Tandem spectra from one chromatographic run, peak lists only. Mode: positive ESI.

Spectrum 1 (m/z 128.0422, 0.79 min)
pk 82.014 0.558; pk 86.993 0.695; pk 100.025 1.000; pk 105.003 0.593; pk 110.009 0.225; pk 118.035 0.195; pk 123.014 0.050

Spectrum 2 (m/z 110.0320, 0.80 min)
pk 82.014 0.450; pk 86.993 1.000; pk 100.025 0.748; pk 105.004 0.756

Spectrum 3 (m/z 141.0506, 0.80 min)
pk 100.025 0.099; pk 101.009 0.088; pk 101.026 0.348; pk 105.004 0.051; pk 114.040 0.061; pk 118.035 0.060; pk 119.019 1.000; pk 119.036 0.214; pk 132.051 0.048; pk 137.030 0.437

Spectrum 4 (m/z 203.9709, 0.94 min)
pk 119.987 0.065; pk 136.000 0.042; pk 136.996 0.133; pk 137.997 0.435; pk 147.981 0.041; pk 155.007 0.057; pk 156.008 0.209; pk 164.991 0.084; pk 165.992 0.437; pk 175.976 0.095; pk 191.990 0.039; pk 192.986 0.085; pk 193.987 1.000; pk 203.972 0.188

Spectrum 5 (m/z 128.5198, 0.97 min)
pk 82.014 1.000; pk 83.015 0.214; pk 86.993 0.879; pk 87.994 0.186; pk 100.024 0.083; pk 105.003 0.160; pk 106.004 0.032; pk 110.008 0.602; pk 111.010 0.142

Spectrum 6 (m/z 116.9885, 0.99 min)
pk 82.014 0.043; pk 86.993 0.203; pk 87.994 0.034; pk 88.991 0.033; pk 100.025 0.428; pk 101.025 0.065; pk 102.022 0.072; pk 103.015 0.034; pk 105.004 1.000; pk 106.004 0.171; pk 107.001 0.185; pk 110.009 0.048; pk 116.989 0.039

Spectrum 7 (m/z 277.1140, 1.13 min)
pk 109.051 0.086; pk 127.073 0.054; pk 151.073 0.085; pk 162.994 0.065; pk 190.989 0.202; pk 193.095 0.379; pk 201.063 0.086; pk 218.090 0.127; pk 218.984 0.101; pk 230.969 0.136; pk 240.953 0.131; pk 248.979 0.169; pk 258.964 0.607; pk 277.114 1.000

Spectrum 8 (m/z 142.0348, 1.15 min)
pk 100.025 0.035; pk 100.895 0.038; pk 100.981 0.035; pk 101.009 0.080; pk 101.025 0.113; pk 114.040 0.053; pk 117.991 0.122; pk 118.992 0.641; pk 119.019 0.792; pk 132.051 0.070; pk 136.001 0.185; pk 137.002 1.000; pk 137.029 0.332; pk 142.035 0.389

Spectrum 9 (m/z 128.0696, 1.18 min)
pk 82.014 0.200; pk 85.051 0.345; pk 86.049 0.270; pk 86.055 0.400; pk 86.993 0.228; pk 100.025 0.287; pk 105.004 0.157; pk 110.009 0.071; pk 111.050 0.015; pk 118.035 0.063; pk 123.014 0.013; pk 128.069 1.000

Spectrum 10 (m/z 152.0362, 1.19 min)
pk 95.976 0.046; pk 101.025 0.137; pk 103.024 0.044; pk 104.025 0.354; pk 105.004 0.042; pk 106.004 0.103; pk 113.986 0.047; pk 119.036 0.073; pk 122.036 0.201; pk 124.061 0.266; pk 128.019 0.047; pk 129.020 0.224; pk 134.036 1.000; pk 147.031 0.064

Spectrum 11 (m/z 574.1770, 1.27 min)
pk 144.993 0.094; pk 185.042 0.091; pk 186.045 0.041; pk 203.053 0.200; pk 204.056 0.085; pk 232.061 1.000; pk 233.064 0.608; pk 250.059 0.074; pk 251.061 0.090; pk 292.069 0.036; pk 293.071 0.070; pk 365.105 0.389; pk 366.109 0.590

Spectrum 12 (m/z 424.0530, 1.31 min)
pk 139.073 0.059; pk 250.059 1.000; pk 268.070 0.181; pk 286.036 0.052; pk 304.046 0.039; pk 310.063 0.689; pk 346.039 0.175

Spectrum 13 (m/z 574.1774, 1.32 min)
pk 144.993 0.103; pk 185.042 0.097; pk 186.046 0.035; pk 203.053 0.221; pk 204.056 0.090; pk 232.061 1.000; pk 233.064 0.601; pk 250.059 0.099; pk 251.061 0.064; pk 293.072 0.061; pk 365.105 0.398; pk 366.109 0.609; pk 441.121 0.076

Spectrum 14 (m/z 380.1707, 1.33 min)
pk 127.073 0.053; pk 139.073 1.000; pk 171.099 0.438; pk 210.080 0.139

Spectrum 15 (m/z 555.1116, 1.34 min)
pk 210.080 0.057; pk 250.059 0.473; pk 268.070 0.103; pk 441.121 1.000; pk 477.098 0.059

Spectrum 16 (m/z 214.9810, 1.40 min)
pk 121.944 0.036; pk 136.967 0.055; pk 139.954 0.125; pk 154.978 0.988; pk 157.965 0.074; pk 172.989 1.000; pk 214.981 0.123

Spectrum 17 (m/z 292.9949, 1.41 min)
pk 136.967 0.060; pk 139.954 0.047; pk 154.978 1.000; pk 157.965 0.038; pk 172.988 0.996; pk 214.981 0.854; pk 232.992 0.696

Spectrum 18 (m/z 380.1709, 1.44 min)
pk 127.073 0.096; pk 139.073 1.000; pk 140.078 0.377; pk 154.123 0.048; pk 171.099 0.420; pk 172.103 0.178; pk 172.133 0.096; pk 210.079 0.128; pk 211.083 0.116; pk 243.121 0.030

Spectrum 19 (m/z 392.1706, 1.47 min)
pk 127.073 0.194; pk 139.073 0.459; pk 183.099 1.000; pk 210.079 0.032

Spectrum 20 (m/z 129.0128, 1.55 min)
pk 99.012 0.142; pk 100.001 0.096; pk 101.005 0.088; pk 108.017 1.000; pk 112.013 0.030

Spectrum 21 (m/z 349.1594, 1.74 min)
pk 85.030 0.037; pk 127.073 0.056; pk 139.073 0.366; pk 153.089 0.031; pk 165.088 0.042; pk 193.083 0.030; pk 211.094 1.000; pk 223.094 0.643; pk 349.159 0.064

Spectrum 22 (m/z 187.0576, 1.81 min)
pk 70.066 0.110; pk 72.082 0.081; pk 84.045 0.047; pk 113.000 1.000; pk 116.071 0.034; pk 127.059 0.043; pk 139.058 0.031; pk 142.086 0.032; pk 168.917 0.046; pk 171.904 0.059; pk 187.058 0.632

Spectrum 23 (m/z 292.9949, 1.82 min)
pk 136.967 0.038; pk 139.954 0.037; pk 154.978 0.777; pk 157.965 0.042; pk 172.988 1.000; pk 214.981 0.729; pk 232.992 0.625; pk 256.008 0.031

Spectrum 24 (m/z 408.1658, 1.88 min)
pk 153.088 0.659; pk 199.094 1.000; pk 210.079 0.124

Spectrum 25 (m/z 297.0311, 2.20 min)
pk 77.009 0.037; pk 137.012 0.467; pk 155.022 0.228; pk 191.022 0.405; pk 193.038 0.115; pk 197.015 0.087; pk 209.033 0.069; pk 210.080 0.058; pk 219.017 0.274; pk 237.028 1.000; pk 255.038 0.175; pk 260.044 0.035

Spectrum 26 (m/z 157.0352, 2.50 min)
pk 70.066 0.043; pk 79.022 1.000; pk 86.097 0.037; pk 97.065 0.114; pk 111.044 0.050; pk 127.073 0.049; pk 139.039 0.034; pk 139.073 0.061; pk 141.952 0.053

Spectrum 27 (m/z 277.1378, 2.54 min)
pk 120.879 0.031; pk 127.073 0.038; pk 138.055 0.102; pk 139.059 0.152; pk 139.073 1.000; pk 144.066 0.032; pk 169.069 0.033; pk 216.938 0.051; pk 277.139 0.035

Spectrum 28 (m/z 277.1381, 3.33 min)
pk 127.073 0.460; pk 139.073 1.000; pk 151.073 0.264; pk 277.138 0.608

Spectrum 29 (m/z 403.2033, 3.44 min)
pk 127.073 0.558; pk 139.073 1.000; pk 151.073 0.106; pk 277.138 0.066

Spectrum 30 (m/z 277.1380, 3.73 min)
pk 127.073 0.460; pk 139.073 1.000; pk 151.073 0.252; pk 277.138 0.627

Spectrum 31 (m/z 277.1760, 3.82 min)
pk 127.073 0.453; pk 139.073 1.000; pk 151.073 0.253; pk 186.112 0.034

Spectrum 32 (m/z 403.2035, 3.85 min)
pk 127.073 0.557; pk 139.073 1.000; pk 151.073 0.117; pk 277.138 0.073

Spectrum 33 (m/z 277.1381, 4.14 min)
pk 127.073 0.432; pk 139.073 1.000; pk 151.073 0.251; pk 277.138 0.520

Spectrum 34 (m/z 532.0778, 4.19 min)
pk 162.061 0.255; pk 202.056 0.375; pk 203.951 0.228; pk 207.061 0.787; pk 221.961 0.274; pk 225.072 0.335; pk 263.972 0.339; pk 267.083 0.942; pk 281.982 0.465; pk 285.093 0.181; pk 309.093 0.680; pk 327.104 1.000; pk 389.019 0.331; pk 407.030 0.612

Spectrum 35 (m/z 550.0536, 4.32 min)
pk 142.018 0.183; pk 160.028 0.494; pk 178.039 0.109; pk 182.011 0.053; pk 200.023 0.835; pk 218.034 1.000; pk 236.044 0.054; pk 325.071 0.913; pk 343.081 0.268; pk 406.993 0.044

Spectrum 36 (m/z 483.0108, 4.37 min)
pk 118.881 0.318; pk 127.073 0.081; pk 139.073 0.176; pk 142.017 0.172; pk 160.028 0.402; pk 178.039 0.069; pk 200.023 0.825; pk 214.905 0.315; pk 218.034 1.000; pk 232.915 0.436; pk 260.026 0.990; pk 278.037 0.364; pk 325.071 0.224; pk 339.951 0.135

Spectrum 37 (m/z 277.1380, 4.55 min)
pk 127.073 0.387; pk 139.073 1.000; pk 151.073 0.202; pk 277.138 0.290

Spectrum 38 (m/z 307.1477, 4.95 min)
pk 127.073 0.383; pk 139.073 1.000; pk 151.073 0.329; pk 152.068 0.246; pk 169.082 0.044; pk 169.095 0.134; pk 181.096 0.046; pk 277.138 0.417; pk 307.149 0.413

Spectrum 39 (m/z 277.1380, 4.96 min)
pk 127.073 0.384; pk 139.073 1.000; pk 151.073 0.184; pk 277.138 0.190

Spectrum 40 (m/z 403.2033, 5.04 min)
pk 127.073 0.593; pk 139.073 1.000; pk 151.073 0.117; pk 277.138 0.073

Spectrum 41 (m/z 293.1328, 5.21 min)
pk 97.051 0.032; pk 127.073 0.526; pk 139.073 1.000; pk 155.068 0.163; pk 167.068 0.047; pk 233.080 0.037

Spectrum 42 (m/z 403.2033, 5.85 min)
pk 127.073 0.609; pk 139.073 1.000; pk 151.073 0.116; pk 277.138 0.081

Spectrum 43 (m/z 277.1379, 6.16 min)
pk 127.073 0.330; pk 139.073 1.000; pk 151.073 0.171; pk 277.138 0.076

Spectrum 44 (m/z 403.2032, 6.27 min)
pk 127.073 0.562; pk 139.073 1.000; pk 151.073 0.115; pk 277.138 0.076

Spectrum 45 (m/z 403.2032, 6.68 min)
pk 127.073 0.584; pk 139.073 1.000; pk 151.073 0.111; pk 277.138 0.075

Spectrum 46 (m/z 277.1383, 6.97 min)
pk 127.073 0.276; pk 139.073 1.000; pk 151.073 0.145; pk 277.139 0.075

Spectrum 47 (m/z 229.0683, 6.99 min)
pk 70.066 0.313; pk 86.097 0.682; pk 116.071 1.000; pk 229.068 0.081

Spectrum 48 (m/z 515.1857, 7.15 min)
pk 127.073 0.595; pk 139.073 1.000; pk 140.071 0.037; pk 151.073 0.105; pk 239.126 0.051; pk 251.126 0.035; pk 265.138 0.177; pk 277.138 0.305; pk 377.191 0.041

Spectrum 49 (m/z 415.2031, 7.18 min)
pk 127.073 0.306; pk 139.073 1.000; pk 151.073 0.284; pk 277.138 0.260; pk 289.138 0.165; pk 415.203 0.067

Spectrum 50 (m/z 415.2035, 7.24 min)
pk 127.073 0.355; pk 128.070 0.038; pk 128.076 0.062; pk 139.073 1.000; pk 140.068 0.055; pk 140.078 0.254; pk 151.073 0.267; pk 152.076 0.095; pk 277.138 0.203; pk 278.140 0.357; pk 289.138 0.052; pk 290.140 0.118

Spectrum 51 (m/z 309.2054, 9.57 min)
pk 70.066 0.724; pk 81.070 1.000; pk 91.055 0.591; pk 93.070 0.942; pk 95.086 0.957; pk 105.070 0.775; pk 107.086 0.588; pk 119.086 0.606; pk 120.081 0.642; pk 121.101 0.695; pk 123.081 0.586; pk 239.139 0.646; pk 275.201 0.638; pk 293.211 0.563

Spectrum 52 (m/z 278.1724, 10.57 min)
pk 79.053 0.042; pk 81.069 0.165; pk 91.053 0.043; pk 93.069 0.064; pk 95.084 0.180; pk 105.069 0.059; pk 107.084 0.069; pk 109.100 0.098; pk 119.086 0.046; pk 121.100 0.059; pk 123.117 0.049; pk 173.050 0.043; pk 201.046 0.056; pk 219.056 1.000

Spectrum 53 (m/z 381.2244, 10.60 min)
pk 81.069 0.105; pk 93.069 0.083; pk 95.084 0.070; pk 105.069 0.110; pk 107.084 0.077; pk 109.100 0.069; pk 119.048 0.075; pk 119.084 0.083; pk 129.016 0.153; pk 184.076 0.072; pk 196.112 0.073; pk 275.198 0.863; pk 363.134 0.069; pk 381.227 1.000

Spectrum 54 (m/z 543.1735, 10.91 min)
pk 86.097 0.033; pk 105.070 0.044; pk 127.073 0.041; pk 190.048 0.133; pk 191.051 0.056; pk 204.063 0.256; pk 205.067 0.122; pk 388.138 0.417; pk 389.142 1.000

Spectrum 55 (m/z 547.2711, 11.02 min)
pk 105.070 0.034; pk 127.073 0.031; pk 190.047 0.082; pk 204.063 0.169; pk 388.139 0.464; pk 461.186 0.044; pk 473.194 0.070; pk 475.213 0.042; pk 487.260 0.042; pk 489.225 0.032; pk 504.255 0.037; pk 516.252 0.041; pk 519.277 0.034; pk 547.268 1.000

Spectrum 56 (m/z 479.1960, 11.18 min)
pk 83.050 1.000; pk 127.016 0.097; pk 147.020 0.073; pk 149.036 0.061; pk 151.052 0.054; pk 161.036 0.328; pk 163.052 0.530; pk 165.067 0.101; pk 179.047 0.430; pk 189.031 0.131; pk 193.062 0.440; pk 423.133 0.436; pk 438.196 0.162; pk 479.196 0.755

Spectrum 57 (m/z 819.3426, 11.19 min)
pk 219.175 0.031; pk 387.131 0.210; pk 405.142 0.531; pk 437.193 1.000

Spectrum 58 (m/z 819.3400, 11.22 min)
pk 387.131 0.202; pk 405.142 0.559; pk 437.193 1.000

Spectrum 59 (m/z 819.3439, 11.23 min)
pk 387.132 0.279; pk 405.142 0.694; pk 437.193 1.000

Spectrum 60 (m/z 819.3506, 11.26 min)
pk 93.071 0.035; pk 203.056 0.080; pk 204.065 0.060; pk 207.064 0.034; pk 387.131 0.272; pk 405.142 0.992; pk 437.194 1.000

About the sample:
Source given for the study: Streptomyces
Mass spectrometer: Q Exactive
Extract: methanol
Data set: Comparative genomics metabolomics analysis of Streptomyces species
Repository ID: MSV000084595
